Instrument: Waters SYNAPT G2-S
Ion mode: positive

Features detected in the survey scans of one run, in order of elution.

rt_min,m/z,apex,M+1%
8.45,288.074,6.0e2,-
8.45,314.143,6.0e2,-
8.45,258.144,5.6e2,-
8.45,168.101,5.5e2,-
8.45,280.138,5.4e2,-
8.45,297.084,5.1e2,-
8.47,491.079,1.6e3,22
8.47,292.138,6.7e2,-
8.47,100.039,6.6e2,-
8.47,349.171,5.3e2,-
8.48,426.222,8.3e2,-
8.48,475.105,7.9e2,-
8.48,584.265,7.4e2,-
8.50,165.054,2.6e3,-
8.50,313.139,2.6e3,-
8.50,376.122,2.0e3,25
8.50,114.066,1.7e3,-
8.50,381.079,9.3e2,-
8.50,330.081,9.0e2,-
8.50,154.050,8.2e2,-
8.50,296.159,7.4e2,-
8.50,290.158,6.1e2,-
8.50,233.113,6.0e2,-
8.50,301.149,5.5e2,-
8.50,385.119,5.4e2,-
8.52,162.076,1.5e3,-
8.52,397.052,1.4e3,-
8.52,137.060,1.2e3,-
8.52,320.169,1.1e3,-
8.52,351.180,8.2e2,-
8.52,813.368,7.9e2,-
8.52,611.184,6.5e2,-
8.52,136.039,6.3e2,-
8.52,179.047,4.8e2,-
8.54,655.274,2.0e3,38
8.54,458.471,1.6e3,-
8.54,245.149,1.1e3,-
8.54,132.076,9.3e2,-
8.54,623.122,7.5e2,-
8.55,473.176,2.6e3,-
8.55,330.117,2.0e3,21
8.55,162.112,1.9e3,-
8.55,749.278,1.2e3,-
8.55,370.134,1.0e3,-
8.55,232.140,1.0e3,-
8.55,284.331,9.1e2,-
8.55,268.300,6.9e2,-
8.57,329.046,2.0e3,-
8.57,457.111,1.2e3,-
8.57,232.117,1.2e3,-
8.57,112.075,8.0e2,-
8.57,353.071,5.9e2,-
8.57,208.027,5.9e2,-
8.57,279.093,5.5e2,-
8.57,196.097,5.4e2,-
8.59,329.144,1.4e3,-
8.59,205.051,9.9e2,-
8.59,222.078,8.4e2,-
8.59,136.062,7.0e2,-
8.59,542.067,6.6e2,-
8.59,129.019,5.0e2,-
8.59,273.155,4.9e2,-
8.60,472.191,1.6e3,32
8.60,141.018,1.6e3,-
8.60,315.129,1.5e3,-
8.60,184.108,1.1e3,-
8.60,247.042,5.0e2,-
8.60,393.027,4.9e2,-
8.60,199.021,4.8e2,-
8.63,187.071,8.9e2,-
8.63,546.216,7.1e2,-
8.63,291.130,6.4e2,-
8.63,459.163,5.9e2,-
8.65,212.055,2.2e3,-
8.65,227.064,1.3e3,-
8.65,279.134,9.9e2,-
8.65,263.160,7.0e2,-
8.65,515.536,6.1e2,-
8.65,142.050,5.6e2,-
8.65,327.155,5.0e2,-
8.67,177.033,1.9e3,-
8.67,320.034,1.9e3,-
8.67,235.020,1.3e3,-
8.67,246.096,1.2e3,-
8.67,486.502,1.1e3,-
8.67,227.139,8.6e2,-
8.67,339.157,6.0e2,-
8.68,226.071,2.6e3,-
8.68,130.050,2.0e3,-
8.68,365.105,1.5e3,-
8.68,292.102,1.3e3,-
8.68,336.008,1.1e3,-
8.68,187.144,8.5e2,-
8.68,625.293,8.3e2,-
8.68,242.101,7.8e2,-
8.68,290.161,5.8e2,-
8.68,120.066,5.4e2,-
8.68,379.082,5.0e2,-
8.70,305.303,1.6e3,-
8.70,215.139,1.5e3,-
8.70,204.086,1.0e3,-
8.70,483.244,8.5e2,-
8.70,382.197,8.3e2,-
8.70,353.169,5.8e2,-
8.70,182.092,5.6e2,-
8.70,687.192,5.2e2,68
8.72,368.181,1.8e3,-
8.72,352.161,1.7e3,-
8.72,156.066,1.5e3,-
8.72,344.146,1.1e3,-
8.72,396.212,9.5e2,-
8.72,543.237,9.0e2,42
8.72,239.139,6.1e2,-
8.72,200.055,5.6e2,-
8.72,322.147,5.2e2,-
8.72,342.165,5.2e2,-
8.72,110.023,5.1e2,-
8.74,228.098,1.7e3,-
8.74,280.101,1.6e3,-
8.74,504.188,1.5e3,-
8.74,138.055,9.6e2,-
8.74,253.154,7.7e2,-
8.74,384.094,7.0e2,-
8.74,227.067,7.0e2,-
8.74,298.103,6.8e2,-
8.74,259.165,6.5e2,-
8.74,128.071,5.9e2,-
8.74,431.165,5.6e2,-
8.74,432.148,5.2e2,-
8.74,516.218,5.2e2,-
8.74,299.132,5.1e2,-
8.74,418.131,5.1e2,-
8.74,262.092,5.1e2,-
8.74,346.125,4.9e2,-
8.75,319.150,2.4e3,12
8.75,338.144,1.7e3,-
8.75,243.097,1.2e3,-
8.75,543.239,1.1e3,34
8.75,288.118,7.4e2,-
8.75,241.081,6.9e2,-
8.75,527.196,6.1e2,-
8.75,184.060,5.7e2,-
8.75,243.134,5.5e2,-
8.75,762.214,5.3e2,-
8.75,202.071,5.2e2,-
8.75,354.167,5.0e2,-
8.75,421.144,4.9e2,-
8.75,324.132,4.8e2,-
8.77,342.118,2.0e3,-
8.77,237.159,1.1e3,-
8.77,258.108,9.6e2,-
8.77,198.076,8.0e2,-
8.77,219.097,7.1e2,-
8.77,290.096,6.4e2,-
8.77,285.119,5.7e2,-
8.77,553.259,5.4e2,-
8.77,407.227,4.9e2,-
8.79,514.081,1.9e3,-
8.79,270.064,1.1e3,-
8.79,236.149,9.0e2,-
8.79,122.027,8.3e2,-
8.79,275.134,7.3e2,-
8.79,379.181,7.2e2,-
8.79,192.069,6.7e2,-
8.79,247.092,5.7e2,-
8.79,353.156,5.5e2,-
8.80,343.123,2.5e3,17
8.80,279.155,1.5e3,-
8.80,610.281,1.1e3,32
8.80,687.198,6.1e2,-
8.80,475.176,5.9e2,-
8.82,274.103,2.4e3,18
8.82,225.123,9.4e2,-
8.82,482.198,5.7e2,-
8.82,533.219,5.3e2,-
8.82,295.128,5.0e2,-
8.82,255.099,4.8e2,-
8.84,291.155,2.6e3,-
8.84,231.097,2.2e3,-
8.84,217.082,2.2e3,-
8.84,133.097,2.1e3,-
8.84,144.065,1.8e3,-
8.84,496.129,1.6e3,-
8.84,504.191,1.2e3,-
8.84,212.091,1.1e3,-
8.84,254.150,1.1e3,-
8.84,235.092,1.1e3,-
8.84,262.102,1.1e3,-
8.84,244.093,8.4e2,-
8.84,739.260,6.9e2,-
8.84,335.180,5.8e2,-
8.84,198.088,5.3e2,-
8.86,295.150,1.5e3,-
8.86,115.087,9.7e2,-
8.86,289.150,8.5e2,-
8.86,745.197,7.6e2,-
8.86,303.070,6.1e2,-
8.86,372.150,5.3e2,-
8.87,151.983,2.0e3,-
8.87,278.123,1.8e3,-
